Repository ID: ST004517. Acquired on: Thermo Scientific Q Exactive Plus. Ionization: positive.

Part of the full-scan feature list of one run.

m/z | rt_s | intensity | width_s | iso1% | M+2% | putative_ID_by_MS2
110.009 | 40 | 1.2e8 | 3 | 7 | 13 |
151.035 | 40 | 1.0e8 | 3 | 4 | 15 |
128.019 | 40 | 9.7e7 | 3 | 3 | 14 |
82.014 | 40 | 7.3e7 | 3 | 2 | 17 |
94.045 | 40 | 4.6e7 | 3 | - | - |
86.097 | 40 | 3.8e7 | 3 | 5 | - |
91.542 | 40 | 3.2e7 | 3 | - | - |
241.999 | 40 | 2.8e7 | 3 | 24 | 27 |
100.024 | 40 | 2.5e7 | 3 | 2 | 16 |
83.536 | 40 | 2.2e7 | 3 | - | - |
265.015 | 40 | 1.5e7 | 3 | 27 | 24 |
123.040 | 40 | 1.4e7 | 3 | 4 | 15 |
111.009 | 40 | 1.4e7 | 2 | 7 | - |
83.038 | 40 | 1.4e7 | 3 | - | - |
103.123 | 40 | 1.3e7 | 3 | - | - |
112.087 | 40 | 1.2e7 | 4 | 5 | - |
223.989 | 40 | 1.2e7 | 3 | 20 | 24 |
152.036 | 40 | 1.1e7 | 3 | 10 | 7 |
129.020 | 40 | 1.1e7 | 3 | 7 | 4 |
83.015 | 40 | 1.1e7 | 3 | - | - |
169.046 | 40 | 1.0e7 | 3 | 11 | 16 |
146.030 | 40 | 8.3e6 | 3 | 10 | 13 |
125.986 | 40 | 7.1e6 | 3 | - | - |
83.039 | 40 | 6.8e6 | 4 | - | - |
94.545 | 40 | 5.7e6 | 3 | - | - |
92.541 | 40 | 4.5e6 | 3 | - | - |
82.537 | 40 | 7.6e7 | 3 | 2 | - |
129.576 | 41 | 6.4e6 | 4 | - | - |
204.134 | 41 | 6.3e6 | 3 | - | - |
147.113 | 42 | 6.2e8 | 3 | 7 | - |
130.086 | 42 | 2.9e8 | 3 | 6 | - |
133.097 | 42 | 8.1e7 | 3 | 5 | - |
116.071 | 42 | 5.7e7 | 3 | 5 | - |
188.176 | 42 | 2.3e7 | 4 | 10 | - | N1-Acetylspermidine, C9H21N3O [M+H]+
115.087 | 42 | 1.6e7 | 2 | 6 | - |
129.102 | 42 | 1.3e7 | 3 | - | - | C6H13N2O+
163.108 | 42 | 1.2e7 | 3 | - | - | 5-hydroxylysine, C6H14N2O3 [M+H]+
85.084 | 42 | 9.0e6 | 3 | - | - |
309.166 | 42 | 6.6e6 | 4 | 15 | - | fructosyl-lysine, C12H24N2O7 [M+H]+
215.088 | 42 | 5.8e6 | 3 | - | - |
276.155 | 42 | 5.1e6 | 3 | - | - |
161.128 | 42 | 4.5e6 | 3 | - | - |
262.140 | 42 | 4.4e6 | 3 | 9 | - |
351.176 | 42 | 4.4e6 | 3 | - | - |
148.110 | 42 | 4.3e6 | 3 | - | - |
156.077 | 43 | 1.2e8 | 3 | 6 | 1 |
110.071 | 43 | 2.1e7 | 3 | 5 | 7 |
189.160 | 43 | 1.5e8 | 4 | 9 | - | Nepsilon,nepsilon,nepsilon-trimethyllysine, C9H20N2O2 [M+H]+
223.025 | 43 | 3.3e7 | 3 | - | - |
175.119 | 43 | 1.9e7 | 5 | 6 | - | Arginine, C6H14N4O2 [M+H]+
185.069 | 43 | 1.4e7 | 3 | - | - |
194.033 | 43 | 1.0e7 | 3 | 5 | 7 |
225.023 | 43 | 4.5e6 | 3 | - | - |
122.924 | 44 | 7.2e7 | 2 | - | - |
290.847 | 44 | 5.4e7 | 2 | - | - |
124.923 | 44 | 1.0e7 | 3 | - | - |
231.988 | 44 | 9.4e6 | 3 | - | - |
227.115 | 44 | 7.4e6 | 3 | - | - |
209.009 | 44 | 5.4e6 | 3 | - | - |
265.112 | 45 | 3.0e7 | 3 | 14 | - | C12H17N4OS+
212.852 | 45 | 5.6e6 | 2 | - | - |
151.951 | 45 | 4.7e6 | 4 | - | - |
106.050 | 46 | 6.7e7 | 3 | - | - |
246.181 | 46 | 1.4e7 | 4 | 11 | - |
133.060 | 46 | 1.3e7 | 3 | - | - |
105.110 | 46 | 1.2e7 | 3 | - | - |
174.896 | 46 | 7.3e6 | 3 | - | - |
122.586 | 46 | 4.3e6 | 3 | - | - |
90.055 | 46 | 3.3e8 | 2 | 3 | - |
214.059 | 46 | 1.2e8 | 3 | 6 | 7 |
147.076 | 46 | 7.6e7 | 4 | 5 | - | Glutamine, C5H10N2O3 [M+H]+
134.045 | 46 | 6.5e7 | 3 | 4 | - |
134.117 | 46 | 3.8e7 | 3 | - | - |
167.074 | 46 | 1.9e7 | 3 | - | - |
132.113 | 46 | 1.2e7 | 2 | - | - |
244.165 | 46 | 1.2e7 | 3 | 12 | - |
230.102 | 46 | 1.0e7 | 2 | - | - |
225.123 | 46 | 9.5e6 | 3 | - | - |
88.039 | 46 | 9.2e6 | 3 | - | - |
238.155 | 46 | 5.7e6 | 3 | - | - |
338.144 | 46 | 5.1e6 | 4 | - | - |
319.161 | 46 | 4.5e6 | 4 | 12 | - |
148.060 | 47 | 6.0e8 | 3 | 5 | 1 |
176.103 | 47 | 2.7e8 | 3 | 6 | 1 | Citrulline, C6H13N3O3 [M+H]+
130.050 | 47 | 1.6e8 | 3 | 5 | - |
120.065 | 47 | 1.6e8 | 3 | 4 | - |
159.076 | 47 | 1.5e8 | 3 | 6 | - |
84.045 | 47 | 8.1e7 | 3 | 5 | - | C4H6NO+
219.027 | 47 | 5.5e7 | 3 | 7 | 7 |
102.055 | 47 | 4.3e7 | 3 | 3 | - |
87.044 | 47 | 3.8e7 | 3 | - | - |
162.112 | 47 | 3.4e7 | 3 | 7 | - |
86.060 | 47 | 3.0e7 | 3 | - | - |
203.150 | 47 | 2.0e7 | 3 | - | - |
166.053 | 47 | 1.9e7 | 3 | - | - |
113.071 | 47 | 1.4e7 | 3 | - | - |
253.129 | 47 | 1.2e7 | 3 | 11 | - |
272.172 | 47 | 1.2e7 | 3 | 13 | - |
186.016 | 47 | 9.7e6 | 3 | - | - |
115.086 | 47 | 9.3e6 | 3 | - | - |
